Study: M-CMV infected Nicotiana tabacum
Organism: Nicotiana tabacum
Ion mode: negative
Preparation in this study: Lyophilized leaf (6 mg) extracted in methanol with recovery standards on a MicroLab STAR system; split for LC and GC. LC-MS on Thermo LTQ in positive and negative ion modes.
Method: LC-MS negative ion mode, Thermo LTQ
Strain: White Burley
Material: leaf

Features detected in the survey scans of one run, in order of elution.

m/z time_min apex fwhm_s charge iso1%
884.3 3.73 1.4e3 2 1 63
509.4 3.74 1.9e3 2 1 31
585.3 3.74 1.1e3 3 - -
305.0 3.74 9.2e2 6 - -
427.2 3.74 7.8e2 3 - -
531.5 3.74 6.7e2 6 - -
267.0 3.74 2.2e3 7 - -
86.1 3.74 1.1e3 6 - -
433.1 3.74 1.1e3 10 - -
334.9 3.74 8.5e2 7 - -
396.1 3.74 8.1e2 6 - -
672.0 3.74 7.9e2 4 - -
261.0 3.74 7.6e2 18 - -
601.3 3.74 7.1e2 12 - -
381.1 3.74 7.0e2 4 - -
339.1 3.75 2.6e3 2 1 20
891.1 3.75 2.0e3 2 1 58
405.4 3.75 1.6e3 5 - -
272.4 3.75 1.1e3 4 - -
268.1 3.75 7.4e2 10 - -
235.1 3.75 7.1e2 4 - -
266.3 3.76 1.3e3 4 - -
263.1 3.76 7.2e2 11 - -
252.2 3.76 6.9e2 7 - -
697.4 3.76 6.7e2 6 - -
243.1 3.77 5.5e3 4 - -
965.4 3.77 2.4e3 2 1 45
253.2 3.77 2.3e3 2 - -
516.4 3.77 2.2e3 2 - -
422.7 3.77 8.9e2 3 - -
323.2 3.77 8.1e2 8 - -
216.4 3.77 7.7e2 7 - -
434.7 3.77 7.4e2 3 - -
482.3 3.77 6.9e2 6 - -
736.8 3.77 6.8e2 4 - -
517.2 3.78 3.9e3 2 1 43
703.5 3.78 3.3e3 1 1 31
321.1 3.78 3.0e3 2 - -
307.2 3.78 1.4e3 3 - -
258.6 3.78 1.3e3 19 - -
316.3 3.78 9.9e2 4 - -
388.5 3.78 8.5e2 9 - -
424.3 3.78 2.7e3 3 1 30
809.3 3.78 2.4e3 3 - -
351.3 3.78 1.6e3 3 1 32
426.4 3.78 9.3e2 3 - -
459.4 3.78 7.9e2 6 - -
639.1 3.78 7.0e2 3 - -
587.4 3.79 3.9e3 2 1 49
144.2 3.79 3.3e3 25 - -
349.3 3.79 3.0e3 4 - -
297.2 3.79 1.7e3 31 - -
372.9 3.79 1.6e3 4 - -
387.3 3.79 1.5e3 3 - -
428.6 3.79 1.3e3 3 - -
809.5 3.79 9.7e2 4 - -
437.3 3.79 8.5e2 5 - -
661.4 3.79 8.1e2 9 - -
630.3 3.79 7.7e2 3 - -
597.6 3.79 6.7e2 8 - -
960.8 3.79 6.6e2 4 - -
444.4 3.80 4.3e3 2 - -
289.2 3.80 3.9e3 2 - -
415.2 3.80 1.9e3 3 1 44
350.5 3.80 1.4e3 20 - -
533.2 3.80 1.3e3 3 - -
576.4 3.80 1.1e3 2 1 53
536.5 3.80 7.2e2 13 - -
313.3 3.81 2.5e3 2 - -
453.3 3.81 2.2e3 2 - -
377.0 3.81 9.7e2 7 - -
314.3 3.81 9.4e2 3 - -
317.6 3.81 8.4e2 4 - -
819.4 3.82 2.8e3 2 - -
206.5 3.82 1.9e3 4 - -
327.3 3.82 1.7e3 4 - -
363.2 3.82 1.6e3 2 - -
443.4 3.82 9.4e2 4 - -
383.2 3.82 8.6e2 3 - -
456.4 3.82 7.7e2 9 - -
384.5 3.82 7.5e2 3 - -
581.7 3.82 6.6e2 6 - -
857.5 3.83 3.0e3 3 1 80
114.1 3.83 2.8e3 191 - -
441.2 3.83 2.2e3 2 - -
873.3 3.83 1.5e3 3 - -
856.7 3.83 1.4e3 4 - -
140.1 3.83 1.0e3 4 - -
280.3 3.83 9.5e2 6 - -
367.4 3.83 7.9e2 10 - -
857.2 3.83 3.6e3 3 1 67
439.0 3.83 2.6e3 4 1 26
339.3 3.83 1.9e3 3 - -
329.3 3.83 1.6e3 3 - -
319.3 3.83 1.1e3 3 - -
417.2 3.83 1.1e3 3 - -
880.1 3.83 8.2e2 3 - -
330.3 3.83 7.0e2 4 - -
339.0 3.84 2.5e3 2 - -
632.4 3.84 9.0e2 9 - -
847.2 3.84 8.2e2 5 - -
362.4 3.84 8.0e2 3 - -
423.2 3.84 7.1e2 3 - -
879.3 3.84 6.8e2 4 - -
357.2 3.86 3.8e3 2 1 29
519.4 3.86 1.8e3 5 - -
474.8 3.86 1.5e3 3 - -
453.0 3.86 1.4e3 3 - -
636.6 3.86 1.2e3 2 - -
412.2 3.86 1.1e3 2 - -
490.6 3.86 1.0e3 3 - -
475.3 3.86 9.9e2 7 - -
793.5 3.86 9.0e2 1 1 53
527.3 3.86 8.5e2 2 - -
407.3 3.86 8.2e2 6 - -
465.3 3.86 7.6e2 4 - -
328.3 3.86 6.8e2 5 - -
638.7 3.86 6.8e2 2 - -
391.2 3.87 1.6e3 3 1 39
190.2 3.87 1.4e3 7 - -
257.2 3.87 1.3e3 3 - -
413.1 3.87 1.1e3 3 - -
434.6 3.87 8.6e2 5 - -
432.2 3.87 8.1e2 4 - -
802.3 3.87 7.7e2 5 - -
488.6 3.87 7.3e2 3 - -
317.1 3.87 7.2e2 8 - -
301.3 3.88 5.8e3 2 - -
343.3 3.88 5.0e3 2 1 26
313.1 3.88 2.2e3 2 - -
429.4 3.88 1.9e3 3 - -
445.3 3.88 1.8e3 3 1 40
192.3 3.88 9.3e2 6 - -
368.2 3.88 9.1e2 3 - -
846.3 3.88 9.0e2 9 - -
700.8 3.88 8.6e2 4 - -
378.4 3.88 6.9e2 7 - -
821.4 3.88 3.9e3 3 1 59
285.2 3.88 3.6e3 2 - -
287.1 3.88 8.8e2 5 - -
326.2 3.88 8.5e2 7 - -
86.1 3.88 7.6e2 2 - -
593.1 3.88 7.1e2 2 - -
146.0 3.89 5.7e3 58 - -
111.1 3.89 2.6e3 24 - -
188.1 3.89 1.7e3 9 - -
356.4 3.89 1.1e3 2 - -
520.3 3.89 1.0e3 4 - -
651.0 3.89 8.6e2 4 - -
311.2 3.89 8.4e2 10 - -
865.3 3.89 7.6e2 3 1 54
609.3 3.89 7.6e2 2 - -
732.7 3.89 7.1e2 3 - -
586.2 3.89 7.1e2 9 - -
554.4 3.89 6.9e2 2 - -
385.0 3.89 6.9e2 3 - -
643.3 3.89 6.8e2 10 - -
478.6 3.89 6.6e2 12 - -
449.3 3.90 4.6e3 2 1 26
468.4 3.90 2.7e3 2 - -
485.4 3.90 2.3e3 2 - -
586.8 3.90 2.3e3 3 - -
237.0 3.90 1.8e3 10 - -
266.8 3.90 1.5e3 8 - -
312.3 3.90 1.3e3 2 - -
206.3 3.90 1.2e3 8 - -
355.2 3.90 1.1e3 2 - -
472.3 3.90 1.0e3 3 - -
484.6 3.90 7.8e2 4 - -
305.3 3.90 6.9e2 3 - -
473.2 3.90 6.7e2 2 - -
291.2 3.91 2.9e3 4 - -
659.3 3.91 1.6e3 5 1 37
292.3 3.91 1.2e3 5 - -
401.0 3.91 9.5e2 5 - -
233.1 3.91 7.9e2 27 - -
306.8 3.91 7.0e2 11 - -
495.3 3.91 6.8e2 5 - -
160.3 3.92 2.6e3 6 - -
315.2 3.92 2.1e3 2 - -
236.6 3.92 1.8e3 14 - -
827.4 3.92 1.3e3 3 1 77
317.5 3.92 7.2e2 14 - -
445.2 3.92 2.6e3 2 - -
379.2 3.92 8.4e2 16 - -
600.5 3.92 8.2e2 2 - -
381.2 3.92 6.7e2 3 - -
277.1 3.93 4.9e3 2 1 23
733.2 3.93 3.4e3 3 - -
467.3 3.93 1.3e3 5 - -
361.1 3.93 9.0e2 3 - -
598.6 3.94 1.4e3 3 - -
607.0 3.94 7.1e2 3 - -
340.2 3.94 6.7e2 6 - -
509.4 3.94 6.7e2 6 - -
248.0 3.94 6.7e2 10 - -
86.2 3.95 1.3e3 6 - -
328.7 3.95 9.2e2 2 - -
803.3 3.96 4.7e3 2 1 55
424.8 3.96 4.7e3 2 1 16
